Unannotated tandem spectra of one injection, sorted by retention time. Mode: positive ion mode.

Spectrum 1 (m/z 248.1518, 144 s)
248.1514 999
225.0914 679
229.2025 425
226.0966 155
155.1201 105
210.0682 89
240.1404 81
227.1481 70
84.0807 65
239.1086 59
197.0909 57
211.1064 51
230.2089 44
212.1747 40
107.0501 39
112.1140 39
156.1189 38
226.0626 36
119.0506 33
154.8115 33
179.0872 31
208.0852 31

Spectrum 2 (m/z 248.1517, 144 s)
248.1521 999
225.0922 761
229.2002 343
155.1184 315
226.0924 162
227.1480 127
240.1388 125
112.1097 85
129.1372 83
197.1265 81
239.0984 61
212.1878 57
119.0499 50
120.0541 48
229.0240 43
230.2050 38
168.0462 36
211.1139 35
101.0817 33
232.1079 31
98.0593 30
172.1459 30

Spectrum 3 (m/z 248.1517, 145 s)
248.1529 999
225.0908 706
229.2031 319
230.2065 110
218.1361 106
84.0798 78
203.2298 78
240.1415 78
240.9366 69
201.0414 63
212.1736 63
227.1477 58
155.1157 56
172.1509 56
232.1008 54
84.9561 52
119.0481 50
171.1265 50
180.0867 50
218.9628 50
196.1184 49
197.0190 49

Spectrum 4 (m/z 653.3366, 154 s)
653.3375 999
337.1159 29
594.1803 28
221.0640 25
471.4330 25
227.1184 24
235.1008 23
455.4216 23
450.7608 23
250.8832 22
308.0767 22
572.6744 22
120.0791 21
621.7096 21
489.5596 20
633.8480 19
223.1021 18
338.0122 18
511.0981 18
297.9634 18
428.9144 18
549.3762 17

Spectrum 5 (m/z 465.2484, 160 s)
465.2483 999
462.2440 122
462.7405 48
89.0599 46
133.0948 38
131.0746 31
231.0067 31
195.1091 29
404.7005 28
381.0502 27
382.0580 27
449.2539 27
182.0199 25
210.1136 24
283.1867 24
458.1819 23
405.2088 21
408.0383 21
177.1083 20
237.0649 20
263.9183 20
277.1705 20

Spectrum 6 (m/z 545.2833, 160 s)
545.2874 999
542.2706 423
542.7791 242
89.0571 151
133.0849 113
437.2379 99
199.0897 97
543.2847 91
118.9934 89
393.2135 77
283.1739 75
243.1192 72
313.1418 72
261.1259 68
327.2043 68
349.2000 68
115.9638 66
175.0977 62
150.0593 58
160.0616 58
83.0476 56
350.6798 54

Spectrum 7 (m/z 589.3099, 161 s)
589.3127 999
133.0853 187
89.0582 166
586.3033 144
586.8071 86
587.3010 78
243.1219 57
393.2021 38
173.0831 35
437.2440 34
261.1270 33
207.0551 32
155.0791 28
283.1763 28
261.1486 26
177.1129 25
416.2271 24
393.2351 23
163.0324 23
172.0652 23
481.2579 22
183.0697 21

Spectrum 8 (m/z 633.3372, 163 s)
633.3448 999
630.3353 445
630.8267 318
133.0859 291
175.0938 171
131.0724 161
89.0693 147
631.3276 128
89.0534 120
525.2918 101
349.1788 99
243.1205 96
177.1133 94
155.0652 91
481.2581 84
100.0550 82
371.2332 82
629.8901 82
291.9367 79
433.2138 77
564.2897 77
165.0793 75

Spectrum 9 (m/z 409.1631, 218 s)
409.1642 999
394.2946 134
395.3098 44
377.2451 30
389.2696 29
230.0444 26
279.1719 23
398.1897 23
406.6877 23
231.9703 22
268.9797 21
213.0491 21
315.9770 21
348.1382 21
195.0300 19
303.1907 18
293.1057 17
335.0316 17
350.2379 17
216.9451 17
277.0391 17
332.8719 17

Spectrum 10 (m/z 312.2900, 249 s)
312.2910 999
254.2463 163
149.0612 64
212.2168 58
95.0504 41
188.1162 41
95.0859 36
117.0682 32
131.0828 30
310.3286 30
137.1361 28
181.0264 27
203.0940 27
256.2496 27
266.1700 27
83.0479 26
310.0616 26
195.1460 25
230.8331 22
153.0861 21
295.2292 21
212.1356 20

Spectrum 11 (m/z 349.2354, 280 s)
349.2336 999
289.1930 112
289.2144 101
272.9105 68
81.0727 54
347.2527 54
139.0041 52
289.1134 52
140.9886 41
333.2927 38
319.2070 30

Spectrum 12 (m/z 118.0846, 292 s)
118.0861 999
112.9505 44

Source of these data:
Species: Homo sapiens
Mass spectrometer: maXis
Study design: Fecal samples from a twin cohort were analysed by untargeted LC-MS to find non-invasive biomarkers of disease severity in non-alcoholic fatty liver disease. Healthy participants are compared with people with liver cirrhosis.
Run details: method: reverse phase C18, ESI positive, maXis II; extract: methanol-water (1:1); clinical group: healthy; material: feces
Dataset: twin study
Tags: fecal, NAFLD, twins
